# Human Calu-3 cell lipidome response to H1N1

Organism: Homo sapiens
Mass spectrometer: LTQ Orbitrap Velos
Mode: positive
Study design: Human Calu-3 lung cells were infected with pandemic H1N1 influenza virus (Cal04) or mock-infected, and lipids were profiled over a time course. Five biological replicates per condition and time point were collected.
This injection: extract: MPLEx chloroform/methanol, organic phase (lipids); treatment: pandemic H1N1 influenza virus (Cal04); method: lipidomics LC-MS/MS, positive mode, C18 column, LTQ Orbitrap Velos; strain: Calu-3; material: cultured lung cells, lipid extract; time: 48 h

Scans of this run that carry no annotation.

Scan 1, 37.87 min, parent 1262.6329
[951.0377;34, 952.1058;100, 953.0322;17, 1013.7488;4, 1057.4554;31, 1062.9902;6, 1114.5701;6, 1225.1619;7, 1234.2485;5]

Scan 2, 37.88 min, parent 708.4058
[102.1004;4, 108.8669;4, 159.9593;4, 183.7824;3, 184.0703;100, 185.0741;7, 215.1190;3, 271.1978;5, 327.1516;4, 453.0829;6, 500.5729;4, 509.1784;14, 567.5764;4, 621.2986;34]

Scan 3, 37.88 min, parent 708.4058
[153.0866;39, 225.1837;40, 352.3766;20, 387.3243;37, 486.1455;24, 618.4769;42, 621.2653;85, 645.0193;43, 645.8573;16, 650.9673;41, 662.2638;20, 678.2601;40, 689.5631;100, 690.6365;21]

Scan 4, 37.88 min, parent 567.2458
[215.1399;5, 216.1425;5, 223.0488;10, 224.0513;10, 273.2073;7, 279.1111;6, 280.1136;8, 281.1170;6, 377.0900;5, 378.0887;12, 379.0917;15, 455.1224;9, 511.1830;36, 567.2455;100]

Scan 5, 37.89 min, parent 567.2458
[271.1612;4, 272.2972;3, 273.2769;5, 281.1874;6, 336.1026;7, 337.1520;9, 378.1853;3, 379.1198;4, 454.2672;4, 455.1935;5, 510.2573;33, 511.2405;100]

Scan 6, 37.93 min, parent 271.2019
[159.0219;63, 173.0870;15, 201.1585;9, 215.1205;100, 216.2443;12, 253.2810;10]

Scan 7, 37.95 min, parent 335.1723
[213.2672;8, 215.1367;16, 222.9999;26, 231.2778;5, 243.2257;71, 255.1817;5, 271.1575;40, 271.7967;6, 277.2779;16, 279.0792;100, 281.2066;6, 283.1460;7, 305.2088;8, 335.1719;83]

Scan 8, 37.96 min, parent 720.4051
[184.0146;100, 357.8148;54, 374.0823;25, 519.4816;38, 547.8115;23, 553.1700;34, 596.3536;18, 621.4473;96, 677.9169;14]

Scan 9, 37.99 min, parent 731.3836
[111.0542;5, 111.0900;15, 184.0707;100, 185.0741;6, 367.2009;3, 643.2796;10, 667.9915;4, 678.9593;3]

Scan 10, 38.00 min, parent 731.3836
[184.0152;5, 366.1874;15, 392.3033;15, 512.5137;12, 530.0456;9, 531.8754;8, 590.5332;31, 643.4349;17, 675.5027;11, 694.5264;5, 702.1874;17, 731.3826;100]

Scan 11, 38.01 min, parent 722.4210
[100.1108;66, 101.1141;17, 102.0900;38, 102.1264;32, 184.0705;100, 185.0741;14, 186.0750;4]

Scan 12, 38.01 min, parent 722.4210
[184.0160;66, 292.8598;54, 319.1805;26, 504.3227;62, 505.3282;31, 517.1915;35, 555.2845;62, 622.2939;70, 640.2107;43, 661.1108;100, 662.1167;78, 680.2565;32, 700.8811;78, 704.1565;42]

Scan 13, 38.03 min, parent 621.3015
[147.1149;3, 159.0780;4, 213.1607;4, 215.1399;11, 223.0487;15, 271.2019;20, 279.1107;20, 335.1727;13, 377.0866;4, 433.1482;29, 453.1166;17, 509.1779;35, 565.2379;5, 621.3015;100]

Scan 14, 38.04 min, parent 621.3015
[215.1026;4, 241.1815;8, 271.1950;14, 279.0854;6, 335.1705;19, 433.1612;10, 453.1595;4, 509.2060;40, 564.6775;4, 565.2830;100, 565.9068;3]

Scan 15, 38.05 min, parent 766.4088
[128.1053;100, 146.1154;51, 184.0705;69, 510.1676;3, 683.2231;4]

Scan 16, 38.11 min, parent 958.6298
[339.4179;33, 459.5414;39, 543.4565;31, 585.2810;67, 610.1415;25, 684.3962;46, 735.3518;44, 745.5164;22, 796.1210;100, 890.8840;47, 915.6235;78, 922.7400;73, 928.7114;61, 940.1660;37]

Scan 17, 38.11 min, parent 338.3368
[135.0912;12, 142.1172;14, 153.1068;8, 157.8632;7, 167.1617;13, 198.2486;13, 209.1877;20, 221.2633;7, 233.1808;10, 244.1177;8, 251.2253;32, 294.8366;9, 303.3046;59, 321.3893;100]

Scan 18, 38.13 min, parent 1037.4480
[252.7803;18, 394.7488;24, 442.1219;19, 646.2453;32, 740.0585;20, 776.3109;18, 818.9838;35, 897.1006;20, 951.8999;21, 981.5638;100, 982.2391;36, 986.0641;21, 1003.5795;19, 1035.5837;45]

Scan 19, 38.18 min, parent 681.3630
[263.1918;13, 283.3039;24, 304.3445;10, 397.3058;18, 424.3814;11, 432.5274;36, 517.0430;14, 518.7109;10, 535.4893;24, 581.3514;30, 621.2928;72, 622.3860;100, 635.6825;15, 638.3937;14]

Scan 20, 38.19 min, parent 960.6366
[566.3026;6, 621.3575;34, 622.3206;100, 623.3175;75, 943.7229;7]

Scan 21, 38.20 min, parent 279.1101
[109.1308;13, 159.1314;9, 178.0397;4, 215.1071;66, 223.0609;100, 261.1768;20, 262.2768;6]

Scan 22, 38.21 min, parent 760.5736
[299.3165;26, 326.1639;25, 387.2138;10, 424.8395;24, 449.3469;20, 506.5752;20, 531.7146;21, 582.3271;52, 648.2810;100, 652.1555;15, 672.0453;45, 684.3020;23, 686.6321;31, 714.9326;22]

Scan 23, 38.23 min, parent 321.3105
[95.0843;18, 97.0999;21, 109.0997;16, 111.1153;12, 121.0995;7, 123.1152;10, 135.1149;9, 147.0185;10, 149.1303;7, 175.0127;9, 223.0484;19, 241.0588;8, 303.3005;22, 321.3105;100]

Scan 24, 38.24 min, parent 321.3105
[98.8972;20, 106.0313;6, 107.0858;19, 146.8651;16, 153.0467;20, 163.0172;10, 191.0670;14, 205.1659;17, 211.0129;21, 223.0515;100, 224.0409;19, 224.8091;9, 241.1234;6, 303.3328;56]

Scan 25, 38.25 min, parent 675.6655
[198.0365;10, 209.1641;9, 338.4115;100, 385.7261;6, 475.3911;6, 531.2057;8, 552.6258;9, 591.1742;20, 617.7633;11, 619.3803;15, 629.2313;6, 631.2800;9, 657.7892;9, 659.5479;11]

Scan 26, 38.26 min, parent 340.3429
[95.0843;8, 97.1000;10, 98.1032;8, 109.0997;6, 110.1030;6, 111.1154;6, 112.1187;6, 114.0899;7, 115.0932;6, 136.1183;6, 150.1336;6, 305.3073;30, 323.3174;29, 340.3444;100]

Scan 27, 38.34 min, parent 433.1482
[98.9829;12, 147.1147;25, 151.0133;2, 161.1302;3, 163.0131;3, 189.1610;3, 215.1397;4, 223.0484;7, 226.9835;2, 244.9938;41, 279.1105;4, 321.0241;15, 377.0862;20, 433.1478;100]

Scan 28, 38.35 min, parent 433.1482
[215.1996;5, 223.0435;9, 227.1702;3, 244.9370;16, 279.1299;21, 321.0351;36, 377.1581;100]

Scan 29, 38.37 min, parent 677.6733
[172.1779;12, 253.8066;22, 357.0366;15, 437.3740;14, 457.1104;14, 513.6680;42, 554.7134;76, 566.0953;15, 618.4660;27, 631.5919;33, 641.6447;57, 659.3912;100, 661.4498;49, 664.2499;34]

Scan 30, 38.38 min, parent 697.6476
[355.2137;13, 518.6915;25, 573.7593;14, 589.3943;19, 599.7905;26, 600.5815;19, 637.5527;13, 641.2445;31, 655.3329;100, 656.4338;18, 666.4530;13, 670.3651;29, 680.2776;12, 686.2563;22]

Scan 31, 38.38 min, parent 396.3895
[141.0680;3, 143.0834;4, 147.0185;4, 159.0782;13, 175.0130;6, 195.0540;3, 205.0381;6, 223.0486;100, 239.0431;5, 241.0590;37]

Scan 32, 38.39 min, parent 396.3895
[159.0746;5, 205.0240;3, 222.9747;100, 239.0937;4, 241.0480;10, 298.2838;3, 303.0138;6]

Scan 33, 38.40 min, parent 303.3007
[93.0688;9, 95.0844;18, 107.0842;14, 109.0998;15, 121.0996;31, 123.1153;8, 135.1150;43, 149.1304;30, 163.1460;18, 177.1614;11, 191.1767;7, 233.2231;6, 247.2387;6, 303.3006;100]

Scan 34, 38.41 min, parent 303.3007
[92.9983;19, 107.1027;35, 122.9964;9, 135.0947;70, 138.9705;7, 149.1550;100, 163.1633;57, 177.1365;8, 193.1880;15, 233.2213;23, 261.1353;23]

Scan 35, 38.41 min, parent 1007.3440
[315.0524;5, 333.0625;3, 463.0431;7, 479.0736;93, 497.0841;10, 643.0953;4, 731.1978;3, 895.2208;100]

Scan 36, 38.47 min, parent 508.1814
[223.0418;13, 279.1352;10, 396.9445;24, 421.4864;3, 453.1158;100, 459.3563;8, 481.0386;4, 489.5905;3, 490.5417;7]

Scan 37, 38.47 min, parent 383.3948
[122.9755;59, 123.1164;49, 259.7263;59, 365.2271;52, 365.3082;100]

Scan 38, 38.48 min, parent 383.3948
[78.0317;14, 183.0209;9, 191.1887;14, 271.0982;18, 271.9106;26, 275.1888;48, 284.8765;12, 286.1365;51, 313.2795;17, 323.1079;22, 337.0549;100, 339.9218;13, 345.3456;15, 365.4085;32]

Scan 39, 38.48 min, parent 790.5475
[152.0045;10, 152.1044;4, 171.8128;3, 184.0704;100, 185.0735;8, 186.0747;5, 197.9009;3, 276.7080;3, 354.1368;6, 356.8089;4, 370.1681;8, 453.2235;4, 686.2224;4, 752.9606;4]

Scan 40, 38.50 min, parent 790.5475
[460.2128;5, 485.3367;6, 558.2706;5, 563.1697;6, 572.3882;32, 578.5904;5, 605.7524;17, 685.8353;6, 700.6792;6, 730.7439;13, 747.7479;11, 772.7943;15, 773.5591;12, 790.5466;100]

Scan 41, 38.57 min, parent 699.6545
[245.1396;13, 252.2275;13, 360.3546;22, 362.2648;23, 372.6779;15, 501.9127;19, 519.7191;84, 603.3259;21, 622.4213;13, 643.3150;100, 655.3687;14, 656.9329;24, 681.5776;31, 682.8372;14]

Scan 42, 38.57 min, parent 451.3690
[113.9186;14, 131.9288;8, 147.1146;7, 189.1611;1, 223.0496;1, 262.9601;4, 338.9892;1, 360.3182;4, 361.3211;1, 391.2607;2, 395.0518;1, 402.2595;1, 409.2685;1, 451.3691;100]

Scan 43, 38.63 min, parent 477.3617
[189.1815;10, 267.0016;13, 327.3513;13, 370.8186;15, 392.1417;15, 417.1362;32, 418.2504;42, 419.2241;31, 434.2805;11, 441.9721;30, 443.4545;21, 459.3459;61, 460.2506;100, 467.4163;15]

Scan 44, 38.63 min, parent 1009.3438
[317.0485;4, 465.0403;7, 479.0719;10, 480.0761;12, 481.0716;85, 499.0820;7, 645.0912;3, 896.2190;7, 897.2186;100]

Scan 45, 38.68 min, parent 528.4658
[301.1754;7, 341.1899;12, 443.7302;13, 452.4093;13, 455.0549;8, 468.2010;26, 468.8020;14, 470.5530;24, 472.0804;8, 485.1942;14, 500.9551;8, 510.3630;100, 511.3712;95, 519.5659;24]

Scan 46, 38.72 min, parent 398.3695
[191.0852;16, 211.2206;16, 222.9065;21, 224.2173;62, 250.0250;16, 298.1158;20, 309.7783;100, 334.3431;17, 338.0876;54, 355.1768;20, 356.2809;16, 362.1421;33, 380.3521;38, 381.4538;52]

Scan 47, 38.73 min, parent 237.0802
[116.9665;100, 134.9768;11, 152.9870;3, 195.0333;91, 237.0764;36]

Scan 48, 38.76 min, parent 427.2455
[110.9852;4, 128.9567;12, 141.1550;3, 164.9392;3, 178.9496;29, 194.9766;4, 247.0218;42, 261.0136;50, 263.1069;3, 269.1388;100, 287.1416;25, 329.0909;58, 409.3487;7, 410.3964;4]

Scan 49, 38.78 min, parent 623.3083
[215.1395;2, 271.2021;3, 272.2051;4, 273.2081;3, 280.1137;3, 336.1758;3, 337.1781;2, 433.1477;4, 434.1511;10, 435.1530;11, 455.1214;3, 510.1823;4, 511.1824;6, 623.3078;100]

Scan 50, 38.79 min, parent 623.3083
[241.1875;4, 242.2332;4, 272.1723;4, 273.1605;7, 336.1230;8, 337.1720;8, 433.1991;4, 434.1640;16, 435.1534;21, 510.0942;16, 511.2631;28, 566.3215;21, 567.2311;100, 605.1868;5]

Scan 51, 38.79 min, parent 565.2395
[159.0779;15, 213.1607;10, 215.1396;39, 223.0483;84, 241.0587;10, 271.2014;50, 279.1104;75, 335.1724;24, 377.0859;15, 397.0545;12, 424.3798;12, 453.1160;71, 509.1772;100, 565.2393;43]

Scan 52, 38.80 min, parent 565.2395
[215.0937;3, 241.2251;4, 271.1162;9, 279.1344;5, 335.1652;12, 371.1227;3, 453.0917;6, 509.1643;100, 546.3651;4, 547.4333;16, 548.3369;5]

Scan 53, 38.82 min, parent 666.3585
[215.1398;4, 223.0481;7, 271.2016;9, 279.1104;12, 335.1721;9, 433.1477;10, 453.1163;10, 509.1773;45, 565.2394;10, 621.3005;100]

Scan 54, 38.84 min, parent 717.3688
[161.0937;7, 163.1092;13, 177.0891;6, 179.1047;6, 184.0704;42, 217.1552;15, 219.1709;100, 220.0941;3]

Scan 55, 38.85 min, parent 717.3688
[179.2121;20, 184.1100;41, 217.1581;39, 219.2368;47, 405.3157;23, 482.1757;79, 484.2343;19, 522.4269;25, 632.3158;22, 644.4114;43, 681.2717;20, 699.3706;100, 700.4774;51, 701.9819;16]

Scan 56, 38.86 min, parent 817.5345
[106.8854;5, 108.0377;3, 163.1091;21, 166.0321;4, 184.0705;72, 185.0743;6, 213.9134;4, 219.1710;100, 297.0090;4, 337.2682;8, 339.2851;4, 357.0751;4, 362.8528;4, 620.2496;4]

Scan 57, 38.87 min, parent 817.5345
[184.0414;5, 219.1494;6, 457.1641;8, 459.3050;7, 479.2401;16, 481.2269;20, 576.2910;57, 632.3313;100, 688.5524;15, 757.8359;5, 759.6301;4, 795.2362;4, 799.7113;6]

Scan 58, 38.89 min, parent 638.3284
[526.2432;5, 581.4332;14, 582.2584;93, 620.5162;5, 621.3462;100]

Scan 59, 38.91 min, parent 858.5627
[184.1050;43, 650.3016;12, 651.5250;24, 673.5723;29, 693.1053;12, 746.4087;15, 771.5807;100, 772.9091;16, 780.8069;13, 798.4589;24, 799.6553;25, 822.9138;12, 841.4568;16, 849.9095;16]

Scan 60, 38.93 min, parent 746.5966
[183.9886;100, 547.3862;5, 561.5118;4, 605.5812;32, 661.1945;4, 703.3442;4, 727.7041;3, 728.6389;9, 729.5220;6]

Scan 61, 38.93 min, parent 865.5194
[144.9184;4, 146.9790;6, 183.1342;6, 184.0712;8, 219.1709;100, 253.8123;4, 366.1604;13, 578.3151;5, 595.4566;4, 613.9164;6, 636.4833;5, 681.2208;4, 683.2219;5, 754.1537;5]

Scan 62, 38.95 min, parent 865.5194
[219.1830;54, 662.4474;16, 666.4163;16, 690.5183;28, 746.5618;72, 778.6727;18, 780.6472;100, 802.5552;84, 805.4668;44, 806.6074;21, 808.1777;16, 820.5146;43, 836.6273;20, 847.5458;17]

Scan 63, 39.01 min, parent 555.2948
[387.1091;14, 443.1706;100, 499.2324;49]

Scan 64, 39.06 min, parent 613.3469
[355.0853;24, 356.0236;56, 357.1432;91, 358.0475;100, 473.1208;18, 489.4189;23, 492.3407;18, 528.0982;22, 553.1118;18, 555.3203;17, 567.3338;17, 570.4902;38, 577.7045;16, 595.4642;60]

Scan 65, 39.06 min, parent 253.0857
[95.0844;10, 108.9251;67, 109.0995;9, 116.9665;43, 126.9351;12, 132.9609;28, 150.9536;18, 168.9814;100, 192.9989;14, 195.0331;28, 196.1673;7, 229.9199;40, 235.1999;8, 239.9163;8]

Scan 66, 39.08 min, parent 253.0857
[125.1084;4, 151.1544;7, 161.1845;3, 175.1318;14, 177.0487;4, 179.0653;3, 192.9987;53, 195.0071;94, 196.1497;4, 207.1692;13, 210.9718;72, 217.1724;25, 235.2417;100, 236.2615;5]

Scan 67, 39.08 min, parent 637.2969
[311.2895;4, 393.0807;7, 525.1716;25, 581.2339;100, 637.2954;30]

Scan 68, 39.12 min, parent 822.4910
[184.0704;13, 219.1708;9, 384.1474;2, 385.1533;2, 386.1628;49, 604.3263;46, 639.4893;3, 822.4897;100]

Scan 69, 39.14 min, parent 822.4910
[386.2181;27, 603.3783;4, 604.3270;100, 763.3859;7]

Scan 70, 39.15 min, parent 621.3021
[159.0780;4, 213.1604;4, 215.1397;11, 223.0484;17, 243.1707;4, 271.2016;22, 279.1105;22, 335.1723;14, 377.0865;4, 433.1478;28, 453.1162;18, 509.1775;37, 565.2390;4, 621.3009;100]

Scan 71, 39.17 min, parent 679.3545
[184.0765;17, 351.2650;7, 441.2225;7, 547.3682;8, 591.4088;9, 593.5153;7, 597.6094;7, 603.5106;9, 621.1378;12, 623.3755;7, 634.8157;7, 650.0667;10, 661.5479;100, 662.5858;69]

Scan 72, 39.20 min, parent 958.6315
[457.1128;13, 616.3687;11, 621.3394;100, 796.5208;10, 836.6387;12, 838.8167;23, 871.6143;19, 873.2246;29, 895.5486;12, 913.4495;18, 914.5599;20, 915.5339;20, 919.5938;12, 940.6864;27]

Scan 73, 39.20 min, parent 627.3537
[91.0530;20, 95.0846;5, 117.0683;100, 156.1141;4, 202.1365;5, 234.9512;5, 348.8711;12, 366.8779;19, 385.6827;4, 450.9728;20, 591.8824;4]

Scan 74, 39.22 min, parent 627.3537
[167.1542;6, 193.0996;7, 221.1530;20, 269.2461;6, 297.1686;6, 325.2188;21, 341.3304;54, 343.2588;12, 427.2932;11, 429.2560;47, 505.3312;100, 542.2104;6, 609.4089;19, 610.5435;9]

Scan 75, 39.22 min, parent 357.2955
[115.0374;53, 128.9513;5, 227.9218;13, 265.9319;3, 267.9638;34, 287.0024;7, 296.2894;3, 298.8414;7, 316.8536;100, 323.0184;3, 326.8494;18, 339.2304;3]

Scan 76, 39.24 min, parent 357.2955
[113.0995;11, 114.9912;34, 133.0815;22, 227.1414;15, 245.1307;100, 265.1648;3, 297.2323;4, 299.0723;5, 315.0027;4, 339.2818;30, 340.2318;7]

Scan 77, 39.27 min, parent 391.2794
[113.0699;30, 148.9795;79, 166.9413;13, 260.9809;19, 279.0977;100, 373.2835;6]

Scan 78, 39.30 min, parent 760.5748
[183.9988;100, 280.9874;3, 504.0490;6, 505.0792;6, 522.3615;37, 575.6255;6, 619.5723;4, 742.7201;11, 743.6548;7]

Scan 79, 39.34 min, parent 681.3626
[487.0770;21, 565.1508;16, 583.3336;26, 596.1853;38, 618.9483;18, 620.1724;12, 621.1885;34, 622.3546;21, 623.4768;18, 627.0460;21, 636.6837;27, 663.4822;100, 664.4518;62, 672.5760;14]

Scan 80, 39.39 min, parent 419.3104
[71.0829;4, 85.0921;9, 127.0419;52, 141.0860;3, 148.9240;5, 261.0533;7, 275.0537;100, 289.0344;6, 293.0915;34]

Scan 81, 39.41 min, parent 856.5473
[184.0658;44, 283.0114;25, 572.4028;19, 595.6512;7, 596.6509;8, 600.2471;6, 671.5699;7, 711.0496;9, 769.5314;100, 770.5831;14, 771.5917;9, 789.5043;14, 838.7776;17, 839.7572;8]

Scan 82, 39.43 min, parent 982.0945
[501.1415;17, 601.1573;17, 606.4929;10, 835.5640;11, 862.6432;18, 865.8307;8, 894.5736;11, 896.7183;16, 919.3721;20, 922.7125;8, 938.3248;13, 963.4395;12, 965.0895;100, 973.9479;12]

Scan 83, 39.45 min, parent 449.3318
[306.3019;12, 321.2374;10, 389.4609;13, 390.9752;24, 393.0273;74, 393.8346;10, 403.2450;12, 405.1220;34, 429.6718;11, 431.3383;100, 432.3602;22, 433.0991;11, 438.2529;17, 439.9680;20]

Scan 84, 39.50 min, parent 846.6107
[266.0826;4, 661.7472;100, 723.8997;6, 759.5155;6, 761.8762;12, 786.8625;10, 787.5648;15, 790.4495;9, 795.8043;4, 802.6868;7, 811.8933;4, 828.6761;14, 830.3885;3, 838.6604;4]

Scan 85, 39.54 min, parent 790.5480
[184.1024;4, 478.5221;4, 591.5365;9, 605.5892;100, 606.2465;5, 648.1735;5, 649.5968;5, 705.2911;4, 724.8997;5, 730.5001;4, 731.5613;31, 772.5764;27, 773.7993;4, 781.9972;8]

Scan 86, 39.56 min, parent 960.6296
[623.5751;39, 704.7128;25, 782.8601;25, 798.8683;28, 840.6429;27, 868.5438;23, 873.7228;100, 874.8711;22, 886.6531;26, 902.8176;26, 925.4236;37, 939.1017;23, 942.5344;50, 943.6578;57]

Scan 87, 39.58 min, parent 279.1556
[123.1188;5, 149.0273;20, 166.9737;21, 176.1088;4, 177.2035;4, 181.1835;4, 204.9682;100, 219.2244;7, 221.0127;4, 223.0331;8, 238.0528;4, 249.2429;5, 251.1482;4, 261.1871;52]

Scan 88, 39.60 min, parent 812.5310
[184.0682;9, 207.9225;81, 605.5757;70, 627.5773;37, 645.6029;8, 713.9290;9, 714.6658;87, 724.9803;8, 725.6024;100, 753.6030;14, 754.5186;8, 756.4315;20, 794.6272;16, 795.5165;7]

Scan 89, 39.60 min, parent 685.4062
[135.0787;12, 149.0429;32, 184.0704;100, 185.0743;12, 221.0814;22, 225.0386;18, 285.0051;21, 286.0076;12, 299.0573;13, 341.0125;21, 342.0166;14, 359.0222;37, 360.0224;30, 669.1892;45]

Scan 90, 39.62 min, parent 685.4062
[184.0103;19, 282.1001;8, 341.0380;15, 355.0920;12, 356.1459;25, 429.1317;63, 430.1942;100, 503.2671;8, 600.0767;16, 625.2870;11, 641.3276;9, 667.3264;21, 668.2985;19, 677.0781;11]

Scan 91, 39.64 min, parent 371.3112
[111.0895;3, 129.0572;24, 147.0202;20, 195.1044;5, 241.0857;27, 259.1523;100, 295.0033;4, 311.1844;4, 328.9879;24, 353.2064;12, 354.2429;5, 355.0630;22]
